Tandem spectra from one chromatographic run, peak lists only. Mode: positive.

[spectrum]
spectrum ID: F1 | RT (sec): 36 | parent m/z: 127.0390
#ProductMz  height
84.959  0.42
99.045  0.08
103.026  0.07
108.043  0.16
115.943  0.05
120.977  0.05
127.039  1.00

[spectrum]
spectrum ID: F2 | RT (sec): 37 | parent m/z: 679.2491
#ProductMz  height
311.042  0.07
317.387  0.07
337.105  0.70
338.084  0.10
338.109  0.17
363.179  0.06
365.103  0.17
365.140  1.00
366.141  0.32
378.099  0.06
380.309  0.07
474.377  0.07
480.989  0.06
502.080  0.06
510.926  0.06
566.467  0.07
592.151  0.06
618.696  0.07

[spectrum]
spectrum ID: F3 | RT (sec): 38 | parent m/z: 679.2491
#ProductMz  height
204.085  0.06
218.934  0.09
230.947  0.07
279.990  0.06
337.106  1.00
338.106  0.11
351.990  0.06
365.089  0.11
365.135  0.98
366.140  0.17
367.136  0.07
455.026  0.07
510.567  0.07
529.760  0.07
542.915  0.07
567.403  0.07
619.938  0.07
622.027  0.07

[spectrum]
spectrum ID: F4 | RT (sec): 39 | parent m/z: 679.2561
#ProductMz  height
226.911  0.04
238.285  0.08
247.063  0.05
308.972  0.06
336.116  0.05
337.106  0.61
337.248  0.05
338.107  0.08
339.062  0.04
339.103  0.11
365.136  1.00
366.133  0.24
367.252  0.05
383.145  0.05
465.001  0.06
539.995  0.05
589.137  0.05
606.065  0.05

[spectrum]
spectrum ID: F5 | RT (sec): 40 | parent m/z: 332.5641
#ProductMz  height
123.055  0.17
136.061  0.11
149.059  1.00
150.064  0.10

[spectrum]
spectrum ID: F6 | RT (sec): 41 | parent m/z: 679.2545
#ProductMz  height
337.105  0.72
338.104  0.09
364.115  0.06
365.017  0.04
365.138  1.00
366.141  0.26
367.133  0.05
465.485  0.05
542.936  0.04
543.807  0.05

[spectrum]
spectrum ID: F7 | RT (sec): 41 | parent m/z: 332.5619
#ProductMz  height
105.032  0.04
123.057  0.13
136.062  0.14
149.060  1.00
150.065  0.09

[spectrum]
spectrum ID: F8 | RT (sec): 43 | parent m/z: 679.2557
#ProductMz  height
153.141  0.05
318.858  0.06
322.726  0.09
335.370  0.06
337.101  0.59
338.113  0.18
339.114  0.11
361.900  0.05
365.136  1.00
366.137  0.29
367.139  0.05
376.243  0.05
511.418  0.06
521.184  0.05
525.577  0.06
543.443  0.08
556.959  0.06
575.047  0.06

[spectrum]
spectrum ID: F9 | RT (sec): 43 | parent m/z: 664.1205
#ProductMz  height
136.060  0.26
168.174  0.10
182.970  0.09
232.083  0.10
322.172  0.09
337.111  0.08
397.231  0.07
413.979  0.10
428.041  0.25
477.989  0.09
524.050  0.19
524.092  0.09
542.070  0.19
543.075  0.09
588.078  0.07
622.025  1.00
623.031  0.13
664.120  0.20

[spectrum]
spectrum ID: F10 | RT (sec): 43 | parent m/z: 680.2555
#ProductMz  height
137.061  0.07
249.046  0.04
272.861  0.04
275.986  0.05
280.904  0.05
296.958  0.04
337.059  0.04
337.105  0.60
338.103  0.15
365.137  1.00
366.145  0.21
487.561  0.05
501.438  0.06
503.429  0.06
551.094  0.05
570.012  0.05
572.792  0.04
637.965  0.04

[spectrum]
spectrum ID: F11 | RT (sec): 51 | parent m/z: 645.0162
#ProductMz  height
149.058  0.31
197.130  0.16
306.930  0.24
315.128  0.16
316.120  0.32
327.991  0.17
332.135  0.22
337.106  0.62
350.878  0.20
378.020  0.23
388.013  0.22
443.160  0.20
476.980  0.16
516.889  0.23
532.577  0.22
549.544  0.18
582.410  0.21
645.013  1.00

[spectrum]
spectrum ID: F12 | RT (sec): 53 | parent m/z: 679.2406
#ProductMz  height
152.137  0.11
219.015  0.05
276.889  0.06
282.971  0.06
321.334  0.05
337.026  0.06
337.107  0.81
338.065  0.05
338.104  0.16
365.096  0.12
365.140  1.00
366.141  0.29
417.213  0.06
471.216  0.06
490.895  0.08
538.367  0.06
598.888  0.06
636.331  0.07

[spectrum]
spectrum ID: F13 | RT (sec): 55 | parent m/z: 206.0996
#ProductMz  height
118.064  0.10
132.082  0.08
146.060  0.37
159.092  0.07
170.062  0.04
188.070  1.00
189.074  0.15

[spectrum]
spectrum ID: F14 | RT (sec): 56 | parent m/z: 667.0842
#ProductMz  height
181.103  0.06
245.940  0.11
248.924  0.11
266.928  0.06
285.952  0.13
286.940  0.07
295.109  0.10
329.945  0.07
337.100  0.09
353.090  0.07
358.367  0.07
393.972  0.11
461.344  0.08
522.090  0.07
540.020  0.08
542.063  0.08
622.032  1.00
623.018  0.17

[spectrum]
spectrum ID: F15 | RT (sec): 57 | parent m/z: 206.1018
#ProductMz  height
118.065  0.06
132.078  0.06
142.064  0.05
143.071  0.04
144.079  0.13
146.059  0.29
159.090  0.09
188.070  1.00
189.072  0.16

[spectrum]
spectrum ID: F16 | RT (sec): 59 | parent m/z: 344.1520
#ProductMz  height
95.038  0.07
99.079  0.07
105.032  0.44
106.034  0.07
123.113  0.05
136.080  0.05
149.057  0.05
155.004  0.06
163.075  1.00
164.076  0.11
177.009  0.06
235.072  0.08
237.824  0.08
277.085  0.07
280.205  0.08
284.025  0.06
303.189  0.05
344.157  0.07

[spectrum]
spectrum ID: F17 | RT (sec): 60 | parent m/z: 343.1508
#ProductMz  height
97.066  0.07
105.032  0.35
136.075  0.12
154.931  0.08
163.075  1.00
164.078  0.15
182.086  0.08
188.066  0.15
200.080  0.10
225.972  0.08
228.060  0.08
230.149  0.08
231.995  0.07
234.069  0.11
261.040  0.07
276.954  0.09
293.042  0.08
298.935  0.09

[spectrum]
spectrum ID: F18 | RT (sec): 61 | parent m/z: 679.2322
#ProductMz  height
197.006  0.07
201.014  0.04
263.949  0.04
286.929  0.05
321.188  0.04
335.027  0.05
337.103  0.56
338.110  0.15
346.899  0.04
365.136  1.00
366.052  0.06
366.142  0.22
526.865  0.06
528.971  0.05
566.899  0.04
575.849  0.05
599.461  0.05
644.001  0.05

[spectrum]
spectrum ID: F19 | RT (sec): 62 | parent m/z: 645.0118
#ProductMz  height
116.048  0.31
204.060  0.24
284.048  0.39
315.196  0.24
329.983  0.31
333.149  0.25
347.031  0.33
366.140  0.25
435.009  0.27
442.425  0.24
444.002  0.30
448.722  0.25
457.032  0.26
528.009  0.24
548.400  0.33
562.062  0.32
643.173  0.24
645.018  1.00

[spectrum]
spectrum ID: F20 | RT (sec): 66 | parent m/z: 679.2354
#ProductMz  height
247.911  0.04
271.933  0.05
293.088  0.05
327.097  0.05
337.102  0.53
338.112  0.08
338.919  0.04
365.139  1.00
366.131  0.11
367.136  0.08
368.033  0.04
377.946  0.05
537.777  0.04

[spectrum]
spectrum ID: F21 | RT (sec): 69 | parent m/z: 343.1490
#ProductMz  height
105.033  0.25
122.022  0.05
140.991  0.08
163.077  1.00
164.085  0.15
171.063  0.07
200.924  0.05
213.104  0.05
214.119  0.06
233.033  0.05
237.070  0.09
247.954  0.07
257.105  0.05
272.919  0.06
285.169  0.08
297.932  0.07
306.048  0.09
315.136  0.06

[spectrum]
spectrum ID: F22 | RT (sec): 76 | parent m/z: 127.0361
#ProductMz  height
84.960  0.28
99.002  0.09
102.969  0.10
104.012  0.09
109.029  0.05
123.994  0.09
127.038  1.00

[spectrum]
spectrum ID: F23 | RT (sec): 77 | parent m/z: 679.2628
#ProductMz  height
167.044  0.06
233.030  0.06
337.106  0.71
338.105  0.15
365.074  0.11
365.137  1.00
366.141  0.23
368.945  0.07
392.874  0.07
406.153  0.06
409.058  0.06
423.020  0.06
447.455  0.06
491.062  0.07
518.474  0.06
556.946  0.07
602.075  0.06
622.033  0.06

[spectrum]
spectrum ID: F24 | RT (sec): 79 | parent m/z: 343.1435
#ProductMz  height
105.034  0.23
149.014  0.07
163.039  0.06
163.076  1.00
164.078  0.16
164.989  0.06
179.178  0.09
182.998  0.16
204.969  0.06
213.977  0.06
217.074  0.04
237.063  0.07
276.983  0.05
279.010  0.05
282.887  0.06
297.267  0.08
327.183  0.06
331.959  0.08

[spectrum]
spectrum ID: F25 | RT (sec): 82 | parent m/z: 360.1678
#ProductMz  height
86.099  0.10
105.028  0.06
109.101  0.08
149.061  0.11
154.941  0.08
156.044  0.07
163.076  1.00
164.079  0.09
168.037  0.06
194.117  0.07
202.967  0.07
215.080  0.07
241.017  0.07
261.109  0.07
306.074  0.09
308.028  0.11
309.964  0.10
337.206  0.07

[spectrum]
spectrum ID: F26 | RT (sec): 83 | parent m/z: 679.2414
#ProductMz  height
197.018  0.04
198.019  0.06
201.008  0.06
337.105  0.25
338.105  0.19
365.137  1.00
366.140  0.35
367.140  0.09
368.071  0.09
372.238  0.05
425.448  0.05
447.983  0.05
453.113  0.04
490.007  0.04
506.935  0.05
558.088  0.07
577.994  0.05
622.006  0.06

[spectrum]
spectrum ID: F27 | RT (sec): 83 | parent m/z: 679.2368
#ProductMz  height
230.962  0.05
298.985  0.06
337.104  0.70
338.111  0.09
339.036  0.05
365.078  0.05
365.134  1.00
366.143  0.24
367.138  0.05
382.278  0.06
400.989  0.07
422.894  0.05
423.934  0.05
532.043  0.08
545.917  0.06
594.585  0.06
602.967  0.08
635.815  0.05

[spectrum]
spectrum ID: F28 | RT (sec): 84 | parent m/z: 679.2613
#ProductMz  height
337.107  0.26
338.109  0.07
365.138  1.00
366.140  0.15
367.139  0.05
394.848  0.05
431.028  0.05
579.454  0.04
628.822  0.04

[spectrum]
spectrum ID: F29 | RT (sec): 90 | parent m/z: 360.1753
#ProductMz  height
105.030  0.18
106.046  0.08
126.078  0.06
132.902  0.07
150.055  0.07
163.076  1.00
164.066  0.10
172.958  0.08
179.040  0.09
238.942  0.05
327.863  0.09
328.007  0.10
329.114  0.13
337.210  0.14
342.082  0.09
348.045  0.11

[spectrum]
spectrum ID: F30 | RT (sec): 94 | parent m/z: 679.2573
#ProductMz  height
197.014  0.05
337.029  0.06
337.103  0.55
338.109  0.14
365.137  1.00
366.145  0.24
367.156  0.08
455.154  0.08
485.045  0.04
510.010  0.05
566.970  0.04
634.096  0.05

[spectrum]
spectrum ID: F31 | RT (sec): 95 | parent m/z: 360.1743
#ProductMz  height
105.034  0.11
134.942  0.07
142.970  0.06
146.062  0.07
149.025  0.06
160.008  0.09
163.074  1.00
164.081  0.13
189.002  0.06
195.995  0.09
230.161  0.09
292.012  0.09
299.102  0.07
302.941  0.08
313.120  0.05
315.167  0.05
339.213  0.07
358.088  0.07

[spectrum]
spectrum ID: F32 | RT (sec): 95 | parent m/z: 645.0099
#ProductMz  height
129.991  1.00
241.045  0.72
315.121  0.64
338.109  0.54
340.938  0.44
342.934  0.51
383.916  0.46
384.980  0.56
407.046  0.46
451.712  0.62
480.946  0.44
564.068  0.41
565.836  0.44
627.961  0.51
645.019  0.69

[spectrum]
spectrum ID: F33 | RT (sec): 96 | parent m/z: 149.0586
#ProductMz  height
84.042  0.02
102.057  0.02
104.007  0.03
105.034  0.24
106.040  0.02
132.002  0.04
136.994  0.03
149.060  1.00

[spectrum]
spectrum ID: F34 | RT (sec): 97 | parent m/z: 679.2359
#ProductMz  height
197.010  0.07
204.085  0.07
297.268  0.06
337.103  0.89
338.116  0.07
365.084  0.10
365.139  1.00
366.144  0.31
367.142  0.16
370.947  0.09
391.102  0.07
401.670  0.08
406.458  0.06
440.069  0.08
458.112  0.07
532.938  0.08
581.049  0.08
618.195  0.06

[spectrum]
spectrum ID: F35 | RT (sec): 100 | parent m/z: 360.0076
#ProductMz  height
105.020  0.06
105.033  0.18
125.030  0.07
141.102  0.07
149.059  0.10
163.075  1.00
164.051  0.07
164.078  0.12
212.911  0.06
213.114  0.07
219.053  0.05
227.165  0.09
249.024  0.08
253.962  0.08
254.090  0.08
311.919  0.07
330.092  0.06
337.198  0.12

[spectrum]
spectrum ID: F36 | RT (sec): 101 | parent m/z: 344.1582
#ProductMz  height
86.096  0.12
95.085  0.06
105.033  0.30
119.088  0.07
163.073  1.00
164.089  0.10
237.024  0.10
246.984  0.07
251.135  0.09
258.061  0.11
265.097  0.08
277.056  0.06
278.117  0.08
287.168  0.08
316.990  0.06

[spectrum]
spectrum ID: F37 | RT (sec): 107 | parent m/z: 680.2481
#ProductMz  height
196.937  0.07
269.972  0.08
309.998  0.07
337.106  0.56
338.111  0.10
365.061  0.11
365.135  1.00
365.410  0.08
366.100  0.16
366.139  0.75
366.939  0.06
368.294  0.06
402.482  0.10
406.169  0.07
407.059  0.06
414.025  0.06
423.949  0.06
463.870  0.08

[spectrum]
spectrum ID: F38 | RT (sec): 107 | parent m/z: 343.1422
#ProductMz  height
83.084  0.09
104.067  0.12
105.033  0.42
141.073  0.07
159.004  0.09
161.045  0.08
163.076  1.00
164.074  0.18
181.105  0.07
207.034  0.07
247.227  0.07
258.950  0.11
277.102  0.07
281.107  0.10
318.970  0.09
319.143  0.07
337.041  0.07
341.108  0.08

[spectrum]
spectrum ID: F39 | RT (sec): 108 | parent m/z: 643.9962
#ProductMz  height
149.055  1.00
216.978  0.57
331.967  0.39
343.979  0.43
389.332  0.34
419.887  0.34
451.405  0.48
461.973  0.34
476.855  0.34
485.574  0.58
495.938  0.37
500.920  0.37
540.006  0.36
587.045  0.37
595.070  0.45
597.038  0.60
597.965  0.36
641.500  0.64

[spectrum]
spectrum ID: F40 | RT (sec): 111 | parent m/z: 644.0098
#ProductMz  height
173.052  0.07
189.037  0.07
224.988  0.08
228.134  0.09
237.055  0.09
240.909  0.08
266.966  0.10
327.985  0.09
335.170  0.06
338.113  0.07
338.917  0.07
411.339  0.06
486.968  0.06
501.559  0.09
551.093  0.06
554.814  0.07
602.034  0.11
644.010  1.00

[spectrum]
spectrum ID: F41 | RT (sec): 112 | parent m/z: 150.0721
#ProductMz  height
84.055  0.11
89.061  0.08
91.056  0.11
95.048  0.13
98.954  0.10
105.033  1.00
106.043  0.10
107.072  0.15
110.971  0.14
117.012  0.10
132.006  0.13
146.028  0.09

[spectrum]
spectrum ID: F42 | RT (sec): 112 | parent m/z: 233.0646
#ProductMz  height
99.983  0.33
105.035  1.00
107.015  0.84
134.097  0.39
138.101  0.55
149.084  0.51
159.007  0.51
166.055  0.51
180.976  0.49
186.986  0.45
192.945  0.35
207.946  0.61
209.064  0.78
215.029  0.78
216.026  0.63
216.099  0.71
218.069  0.37

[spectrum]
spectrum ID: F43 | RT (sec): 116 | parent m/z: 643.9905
#ProductMz  height
191.037  0.65
237.056  0.63
245.061  0.56
269.047  0.77
315.151  0.65
325.387  0.58
334.096  0.67
337.096  1.00
397.358  0.65
420.850  0.70
437.914  0.79
479.026  0.65
485.071  0.58
542.920  0.67
553.035  0.70
554.928  0.53
561.407  0.58
641.014  0.77

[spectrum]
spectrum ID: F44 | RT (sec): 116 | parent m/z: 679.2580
#ProductMz  height
211.094  0.05
243.103  0.05
337.065  0.06
337.107  0.76
337.211  0.07
338.103  0.09
354.677  0.05
365.135  1.00
366.141  0.14
375.019  0.05
451.120  0.05
451.944  0.07
494.702  0.07
546.759  0.06
557.569  0.06
557.975  0.05
622.014  0.05
665.018  0.06

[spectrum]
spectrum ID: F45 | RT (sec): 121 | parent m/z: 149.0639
#ProductMz  height
98.020  0.15
105.013  0.08
105.034  1.00
126.991  0.10
129.028  0.12
139.035  0.16

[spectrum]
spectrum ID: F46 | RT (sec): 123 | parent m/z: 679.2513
#ProductMz  height
199.069  0.04
336.187  0.05
337.103  0.58
338.113  0.08
365.136  1.00
365.222  0.05
365.256  0.06
366.141  0.17
368.163  0.04
379.014  0.05
409.426  0.04
423.401  0.04
424.472  0.04
459.316  0.06
535.969  0.06
588.586  0.05
591.248  0.04
599.391  0.04

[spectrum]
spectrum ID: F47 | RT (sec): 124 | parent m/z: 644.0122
#ProductMz  height
124.919  0.12
149.062  0.18
219.995  0.08
261.058  0.08
337.094  0.08
348.882  0.07
351.096  0.09
383.903  0.08
424.798  0.11
441.063  0.09
509.860  0.10
543.750  0.07
545.268  0.07
548.126  0.08
569.174  0.11
602.032  0.07
603.900  0.08
644.011  1.00

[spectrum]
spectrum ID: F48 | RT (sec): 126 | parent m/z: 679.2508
#ProductMz  height
185.025  0.06
195.052  0.06
337.103  0.74
338.107  0.13
342.161  0.05
365.136  1.00
366.144  0.15
368.136  0.04
381.080  0.04
401.040  0.04
458.056  0.07
512.930  0.05
527.848  0.09
564.918  0.05
574.735  0.05
601.069  0.04
622.027  0.05
626.076  0.07

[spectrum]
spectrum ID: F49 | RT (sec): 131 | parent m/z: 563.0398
#ProductMz  height
166.093  0.08
217.120  0.09
219.052  0.07
257.034  0.08
271.030  0.09
278.116  0.06
293.013  1.00
293.147  0.08
294.018  0.21
337.106  0.12
363.004  0.10
377.982  0.07
386.015  0.07
396.182  0.07
454.851  0.07
488.387  0.09
499.563  0.07
500.262  0.08

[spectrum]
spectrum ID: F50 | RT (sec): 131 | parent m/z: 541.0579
#ProductMz  height
156.010  0.38
165.954  0.06
261.109  0.05
271.031  1.00
272.033  0.14
273.033  0.06
363.007  0.06
405.003  0.04
447.959  0.05
451.454  0.04
455.121  0.04
457.978  0.05

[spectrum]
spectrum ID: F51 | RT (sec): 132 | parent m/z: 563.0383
#ProductMz  height
93.059  0.07
108.043  0.04
239.112  0.05
253.995  0.04
271.037  0.14
272.036  0.04
272.984  0.05
293.012  1.00
294.017  0.14
295.022  0.08
337.099  0.09
338.176  0.05
344.995  0.04
363.015  0.05
369.222  0.06
469.972  0.04
516.906  0.04
521.490  0.05

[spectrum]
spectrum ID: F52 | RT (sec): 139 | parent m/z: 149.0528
#ProductMz  height
96.052  0.09
105.033  1.00
107.019  0.13
122.013  0.09
131.027  0.06
132.005  0.11

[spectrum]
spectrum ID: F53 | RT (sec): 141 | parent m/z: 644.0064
#ProductMz  height
97.068  0.08
136.074  0.08
149.060  0.18
201.040  0.06
223.941  0.07
237.086  0.07
295.027  0.08
335.722  0.10
413.203  0.07
471.222  0.07
516.694  0.08
561.034  0.09
562.957  0.07
602.019  0.07
622.040  0.16
641.007  0.13
641.997  0.07
644.010  1.00

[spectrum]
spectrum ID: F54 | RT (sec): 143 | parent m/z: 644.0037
#ProductMz  height
83.024  0.10
149.064  0.22
150.024  0.08
212.983  0.09
241.032  0.09
269.998  0.09
299.984  0.10
315.119  0.10
320.951  0.11
365.065  0.10
406.893  0.10
444.972  0.10
452.866  0.08
467.082  0.08
484.950  0.10
529.432  0.09
642.010  0.09
644.004  1.00

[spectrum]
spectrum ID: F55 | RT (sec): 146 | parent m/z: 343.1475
#ProductMz  height
86.101  0.08
105.032  0.37
126.091  0.08
163.076  1.00
164.076  0.06
177.024  0.07
177.046  0.06
188.074  0.11
189.035  0.09
216.996  0.11
228.905  0.07
232.925  0.10
242.120  0.06
245.061  0.07
249.032  0.06
256.978  0.08
305.157  0.14
307.109  0.08

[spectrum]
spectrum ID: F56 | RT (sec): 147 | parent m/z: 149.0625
#ProductMz  height
77.038  0.01
95.052  0.02
104.008  0.01
105.034  0.21
106.036  0.02
109.041  0.02
127.010  0.02
149.060  1.00

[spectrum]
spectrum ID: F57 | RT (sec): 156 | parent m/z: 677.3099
#ProductMz  height
177.060  0.04
207.975  0.05
225.076  0.05
229.115  0.05
232.120  0.04
243.101  0.05
254.783  0.05
336.993  0.07
337.105  0.55
338.105  0.11
344.933  0.05
365.137  1.00
366.131  0.13
382.089  0.04
397.129  0.04
448.933  0.05
471.196  0.05
638.743  0.05

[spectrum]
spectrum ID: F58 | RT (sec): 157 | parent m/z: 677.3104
#ProductMz  height
120.081  0.05
136.075  0.11
245.142  0.06
256.311  0.09
292.980  0.09
337.059  0.07
337.103  0.77
338.074  0.06
338.102  0.18
351.013  0.06
365.058  0.09
365.136  1.00
366.142  0.25
476.168  0.07
476.240  0.06
519.174  0.07
579.482  0.07
677.310  0.15

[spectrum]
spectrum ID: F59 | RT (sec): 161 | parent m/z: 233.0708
#ProductMz  height
105.035  0.53
109.971  0.45
137.060  0.45
151.010  1.00
157.106  0.37
161.035  0.45
180.018  0.49
188.069  0.45
193.976  0.39
207.081  0.31
209.764  0.49
210.990  0.37
216.102  0.39
217.110  0.57

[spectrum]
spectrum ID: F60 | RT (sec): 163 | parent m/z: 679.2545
#ProductMz  height
133.028  0.05
193.087  0.04
232.104  0.04
239.121  0.05
318.107  0.05
337.108  0.63
338.081  0.07
338.110  0.15
355.057  0.07
365.133  1.00
366.138  0.17
371.082  0.06
548.165  0.06
563.781  0.05
568.805  0.05
591.328  0.05
597.956  0.04
604.738  0.04

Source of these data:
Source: Homo sapiens
MS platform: impact
Study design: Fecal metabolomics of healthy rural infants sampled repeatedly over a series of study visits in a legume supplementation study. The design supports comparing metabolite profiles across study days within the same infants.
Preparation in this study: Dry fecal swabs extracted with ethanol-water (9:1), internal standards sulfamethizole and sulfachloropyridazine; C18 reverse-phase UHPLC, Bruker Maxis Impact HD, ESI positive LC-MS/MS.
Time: day 18
Material: feces
Extract: ethanol-water (9:1)
Method: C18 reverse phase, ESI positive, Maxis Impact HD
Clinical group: healthy
Title: Malawi Legume Study
Keywords: Stool, metabolomics
